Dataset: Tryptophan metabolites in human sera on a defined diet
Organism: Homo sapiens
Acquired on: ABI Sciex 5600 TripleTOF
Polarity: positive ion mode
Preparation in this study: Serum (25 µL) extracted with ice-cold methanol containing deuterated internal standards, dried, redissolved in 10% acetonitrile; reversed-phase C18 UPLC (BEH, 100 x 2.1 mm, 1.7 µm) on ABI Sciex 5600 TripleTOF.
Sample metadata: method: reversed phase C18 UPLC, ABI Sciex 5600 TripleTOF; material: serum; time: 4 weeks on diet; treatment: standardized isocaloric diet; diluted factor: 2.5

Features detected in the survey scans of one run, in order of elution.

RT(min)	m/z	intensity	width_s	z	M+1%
11.08	383.248	1.3e3	11	1	34
11.08	324.213	1.2e3	25	-	-
11.08	199.152	1.1e3	14	-	-
11.16	283.181	2.3e3	7	1	23
11.16	296.290	1.4e3	14	-	-
11.16	243.183	9.9e2	12	-	-
11.19	262.205	2.9e3	14	-	-
11.19	240.220	1.6e3	9	-	-
11.27	302.247	8.9e3	14	-	-
11.27	235.157	1.3e3	14	-	-
11.27	242.309	1.1e3	9	-	-
11.31	229.167	9.3e2	16	-	-
11.35	397.227	3.3e3	9	1	26
11.39	310.270	2.1e3	11	-	-
11.39	354.301	1.4e3	18	1	32
11.39	375.243	1.0e3	7	-	-
11.39	309.201	1.0e3	9	-	-
11.39	332.316	8.8e2	11	-	-
11.42	375.303	3.1e3	7	1	31
11.42	353.318	2.6e3	9	-	-
11.54	441.259	7.7e3	16	1	24
11.54	485.290	4.3e3	9	1	32
11.54	445.293	1.8e3	12	1	29
11.58	356.318	5.9e3	9	1	28
11.58	336.287	5.5e3	14	1	27
11.58	296.290	3.2e3	21	1	23
11.58	329.267	2.5e3	9	-	-
11.58	401.262	2.3e3	14	1	26
11.58	240.220	1.5e3	14	-	-
11.62	375.303	8.8e3	7	1	25
11.62	353.318	4.4e3	11	-	-
11.62	469.293	2.6e3	7	1	31
11.62	429.297	2.1e3	9	1	22
11.65	158.168	1.3e3	9	-	-
11.69	250.204	8.6e3	14	1	21
11.69	228.219	7.8e3	9	1	16
11.69	352.284	2.5e3	32	-	-
11.69	211.190	1.7e3	9	-	-
11.69	310.271	1.6e3	11	-	-
11.69	193.177	1.3e3	9	1	21
11.69	268.216	1.2e3	9	-	-
11.69	441.296	9.2e2	21	-	-
11.73	229.167	5.6e3	9	1	15
11.73	383.246	2.2e3	11	-	-
11.73	251.152	1.1e3	11	-	-
11.77	355.247	3.0e4	11	1	23
11.77	315.250	1.4e4	11	1	21
11.77	397.228	3.5e3	9	-	-
11.77	252.221	1.6e3	9	-	-
11.77	257.201	1.6e3	9	1	17
11.77	354.300	1.5e3	11	-	-
11.77	378.326	1.3e3	14	-	-
11.77	270.235	1.0e3	9	-	-
11.81	296.290	2.5e3	7	-	-
11.81	292.219	1.3e3	9	-	-
11.85	145.135	5.4e3	7	1	9
11.85	411.284	2.9e3	12	-	-
11.85	447.308	2.4e3	9	-	-
11.85	257.097	2.2e3	14	-	-
11.88	231.125	3.4e3	9	-	-
11.92	311.216	3.7e4	7	1	17
11.92	271.218	2.3e4	7	1	21
11.92	289.231	1.2e4	7	1	18
11.92	479.245	3.2e3	7	-	-
11.92	343.248	1.2e3	21	-	-
11.92	185.133	9.1e2	7	-	-
11.96	211.153	2.1e3	9	-	-
11.96	264.220	1.8e3	11	-	-
11.96	251.151	1.8e3	7	-	-
11.96	262.205	1.4e3	9	-	-
11.96	354.299	8.5e2	23	-	-
12.00	336.287	4.7e3	14	1	21
12.00	299.171	1.0e3	9	-	-
12.00	255.186	9.3e2	11	-	-
12.04	455.276	7.7e3	9	1	31
12.04	415.279	3.5e3	9	1	26
12.04	296.290	2.1e3	11	1	26
12.08	358.334	1.0e3	7	-	-
12.15	411.245	1.5e4	9	-	-
12.15	257.201	5.0e3	9	-	-
12.15	271.218	3.0e3	11	-	-
12.15	311.216	2.5e3	14	-	-
12.15	294.274	2.4e3	16	-	-
12.15	335.276	1.4e3	23	-	-
12.15	373.314	1.3e3	14	-	-
12.15	441.298	1.1e3	12	-	-
12.15	221.176	9.3e2	11	-	-
12.19	370.337	8.3e3	9	-	-
12.19	276.222	3.6e3	12	-	-
12.19	254.237	2.4e3	9	-	-
12.19	394.339	1.1e3	14	-	-
12.23	443.313	2.8e4	12	-	-
12.23	483.310	2.6e4	9	-	-
12.23	245.104	2.6e3	7	-	-
12.23	323.218	9.7e2	16	1	17
12.23	281.252	9.7e2	9	-	-
12.27	389.320	7.9e3	9	1	34
12.27	367.337	3.5e3	9	1	29
12.34	254.238	3.4e3	7	-	-
12.34	397.264	3.2e3	11	1	23
